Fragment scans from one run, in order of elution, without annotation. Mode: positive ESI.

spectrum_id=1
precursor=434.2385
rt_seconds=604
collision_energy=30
Product m/z abundance
=======================
56.009      100
287.179     93
431.077     93
94.003      88

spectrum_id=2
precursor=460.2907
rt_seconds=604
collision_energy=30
Product m/z abundance
=======================
159.066     100
326.488     99
277.379     88
87.702      87
50.649      82
148.046     81
436.772     75
103.187     73
64.372      73
97.616      72
92.504      70

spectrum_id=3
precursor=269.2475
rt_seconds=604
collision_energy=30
Product m/z abundance
=======================
123.116     100
100.495     97
56.825      91
51.468      79
56.914      75
65.846      70

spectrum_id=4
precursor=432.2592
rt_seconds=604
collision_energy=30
Product m/z abundance
=======================
102.128     100
196.819     92
317.144     90
55.904      81
88.113      79
52.971      75
309.908     75
144.123     74
310.701     74

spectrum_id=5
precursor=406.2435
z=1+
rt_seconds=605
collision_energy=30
Product m/z abundance
=======================
339.556     100
129.793     95
94.312      93
338.706     90
268.439     89
220.123     82
51.456      80
105.627     77

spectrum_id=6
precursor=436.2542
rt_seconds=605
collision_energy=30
Product m/z abundance
=======================
149.024     100
95.129      35
207.185     34
159.065     33

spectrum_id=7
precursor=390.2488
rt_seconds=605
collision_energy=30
Product m/z abundance
=======================
149.023     100
71.085      14
62.680      14
59.696      13
81.163      13
319.646     12
175.398     12
61.359      12
68.834      12

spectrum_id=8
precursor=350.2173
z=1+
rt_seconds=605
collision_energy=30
Product m/z abundance
=======================
244.120     100
120.265     84
226.896     81
79.821      78
161.916     77

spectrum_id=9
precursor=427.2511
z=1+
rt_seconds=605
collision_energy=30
Product m/z abundance
=======================
427.250     100
263.059     20
194.997     16
187.933     14
139.974     13

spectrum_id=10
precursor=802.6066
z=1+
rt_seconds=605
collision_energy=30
Product m/z abundance
=======================
621.485     100
146.982     78
745.477     33
86.096      24
184.073     23
599.503     17
622.486     12
746.486     5
185.078     4

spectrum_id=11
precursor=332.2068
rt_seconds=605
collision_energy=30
Product m/z abundance
=======================
169.087     100
52.239      86
291.674     77
228.308     74
75.753      70
51.292      67
68.819      62

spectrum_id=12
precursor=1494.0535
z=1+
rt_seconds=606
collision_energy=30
Product m/z abundance
=======================
184.073     100
756.555     8
1367.166    4
825.158     4
480.751     4

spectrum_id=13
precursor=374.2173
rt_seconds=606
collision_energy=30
Product m/z abundance
=======================
88.112      100
92.620      96
65.142      90
339.270     85

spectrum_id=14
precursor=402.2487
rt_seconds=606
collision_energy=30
Product m/z abundance
=======================
88.112      100
127.027     71
296.138     68
113.000     66

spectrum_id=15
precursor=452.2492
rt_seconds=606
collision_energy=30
Product m/z abundance
=======================
358.465     100
82.915      85
54.489      84
218.322     82
434.794     78

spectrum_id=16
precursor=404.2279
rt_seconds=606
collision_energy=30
Product m/z abundance
=======================
90.052      100
97.065      94
88.112      84

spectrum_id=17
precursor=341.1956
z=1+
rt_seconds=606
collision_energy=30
Product m/z abundance
=======================
201.590     100
192.076     98
302.569     92
146.423     79
179.129     78
218.145     77
51.250      75
72.219      73

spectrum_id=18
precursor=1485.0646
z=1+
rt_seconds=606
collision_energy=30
Product m/z abundance
=======================
184.073     100
185.077     16
745.557     7
746.572     5
981.772     4
603.495     4
763.956     4

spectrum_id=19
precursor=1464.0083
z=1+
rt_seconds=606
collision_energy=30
Product m/z abundance
=======================
585.488     100
184.073     77
597.491     68
178.063     24

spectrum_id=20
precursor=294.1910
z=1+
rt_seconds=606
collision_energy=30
Product m/z abundance
=======================
61.756      100
53.683      94
118.855     93

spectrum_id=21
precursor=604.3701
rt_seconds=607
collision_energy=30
Product m/z abundance
=======================
427.251     100
102.914     15
405.146     11
84.867      11

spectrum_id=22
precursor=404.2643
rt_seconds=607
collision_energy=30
Product m/z abundance
=======================
88.112      100
375.658     60
156.814     55
195.859     54

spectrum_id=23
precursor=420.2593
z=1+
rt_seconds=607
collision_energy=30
Product m/z abundance
=======================
59.310      100
53.786      97
110.720     97
83.218      91
56.497      83
57.562      83

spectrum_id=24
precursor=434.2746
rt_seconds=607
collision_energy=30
Product m/z abundance
=======================
285.531     100
70.016      99
67.651      99
113.922     98
232.351     98
231.854     92

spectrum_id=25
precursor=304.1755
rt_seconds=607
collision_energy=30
Product m/z abundance
=======================
97.705      100
73.749      93
63.058      93
101.657     93
200.312     92
56.695      90
53.654      85
159.255     85
148.245     85
300.719     84
72.727      77
74.090      75

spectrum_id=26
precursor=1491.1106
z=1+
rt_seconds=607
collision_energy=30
Product m/z abundance
=======================
184.073     100
185.076     15
186.078     7
585.487     6
746.558     4
747.555     4
623.507     4
586.505     3

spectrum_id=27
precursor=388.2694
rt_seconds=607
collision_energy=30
Product m/z abundance
=======================
88.112      100
148.675     72
131.289     70
291.759     68
60.480      64
327.869     61

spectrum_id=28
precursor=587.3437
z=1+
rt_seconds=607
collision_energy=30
Product m/z abundance
=======================
427.251     100
217.874     24
104.230     23
100.300     21

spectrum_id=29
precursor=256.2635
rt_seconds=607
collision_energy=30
Product m/z abundance
=======================
256.264     100
210.569     27
253.694     18
50.807      17
116.541     16

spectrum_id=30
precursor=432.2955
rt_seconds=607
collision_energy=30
Product m/z abundance
=======================
88.112      100
306.769     42
261.172     36
178.078     36
58.893      35

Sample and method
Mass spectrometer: Thermo Orbitrap ID-X Tribrid
Run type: pooled QC
Method: positive mode lipidomics, C18
This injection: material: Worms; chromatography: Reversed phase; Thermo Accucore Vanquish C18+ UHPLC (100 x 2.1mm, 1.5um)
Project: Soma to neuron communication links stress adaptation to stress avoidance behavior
